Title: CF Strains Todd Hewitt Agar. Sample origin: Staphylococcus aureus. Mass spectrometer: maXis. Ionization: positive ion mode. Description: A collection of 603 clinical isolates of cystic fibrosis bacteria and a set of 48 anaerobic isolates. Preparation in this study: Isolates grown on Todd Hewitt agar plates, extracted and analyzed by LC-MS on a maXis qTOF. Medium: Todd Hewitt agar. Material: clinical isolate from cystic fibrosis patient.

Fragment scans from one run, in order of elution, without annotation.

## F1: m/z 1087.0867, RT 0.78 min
(166.084,18)
(238.083,6)
(260.203,6)
(370.176,7)
(400.260,6)
(739.038,7)
(831.849,8)
(922.011,100)
(923.012,14)
(924.012,11)

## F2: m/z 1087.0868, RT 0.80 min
(120.073,10)
(166.086,17)
(167.084,9)
(188.070,15)
(373.100,6)
(444.504,7)
(545.196,6)
(681.612,7)
(922.007,100)
(923.013,28)

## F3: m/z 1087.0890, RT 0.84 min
(93.073,5)
(166.086,28)
(236.100,6)
(313.068,7)
(328.156,7)
(589.132,6)
(735.799,6)
(744.599,6)
(922.008,100)
(923.018,14)

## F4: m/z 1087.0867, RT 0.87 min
(149.064,6)
(166.085,41)
(188.067,6)
(442.144,6)
(550.310,6)
(579.708,6)
(600.053,6)
(753.157,5)
(922.007,100)
(923.017,23)

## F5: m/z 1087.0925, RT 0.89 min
(120.079,15)
(166.084,20)
(188.067,11)
(265.052,8)
(566.242,9)
(649.576,8)
(666.126,9)
(922.010,100)
(923.011,24)
(923.106,11)

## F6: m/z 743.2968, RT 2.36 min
(126.053,24)
(168.063,12)
(228.086,20)
(248.765,10)
(318.115,100)
(319.121,23)
(336.125,15)
(464.186,11)
(516.205,10)
(620.096,11)

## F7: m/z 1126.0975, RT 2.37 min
(188.069,100)
(189.076,22)
(205.097,82)
(206.100,14)
(634.444,12)
(819.853,12)
(824.093,15)
(882.716,13)
(919.708,15)
(922.009,34)

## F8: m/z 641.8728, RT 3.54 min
(229.152,18)
(244.129,100)
(245.129,18)
(256.142,10)
(284.140,12)
(399.165,10)
(413.240,14)
(527.228,10)
(530.220,8)
(547.246,8)

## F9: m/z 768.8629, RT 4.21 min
(183.149,23)
(229.154,100)
(244.129,45)
(341.178,22)
(358.195,36)
(440.252,54)
(507.257,24)
(602.325,22)
(640.204,22)
(766.413,22)

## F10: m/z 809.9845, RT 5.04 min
(130.087,13)
(286.173,15)
(342.175,18)
(472.722,14)
(473.276,100)
(474.275,41)
(572.340,15)
(572.469,14)
(610.279,15)
(721.178,15)

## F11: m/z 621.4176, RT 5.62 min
(256.892,15)
(273.001,15)
(289.046,18)
(354.953,15)
(359.688,15)
(365.225,14)
(369.255,16)
(422.144,15)
(456.900,15)
(621.419,100)

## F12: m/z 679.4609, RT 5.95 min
(135.004,14)
(150.973,13)
(151.008,14)
(177.104,14)
(358.881,14)
(416.251,14)
(420.414,13)
(486.226,13)
(621.235,14)
(679.458,100)
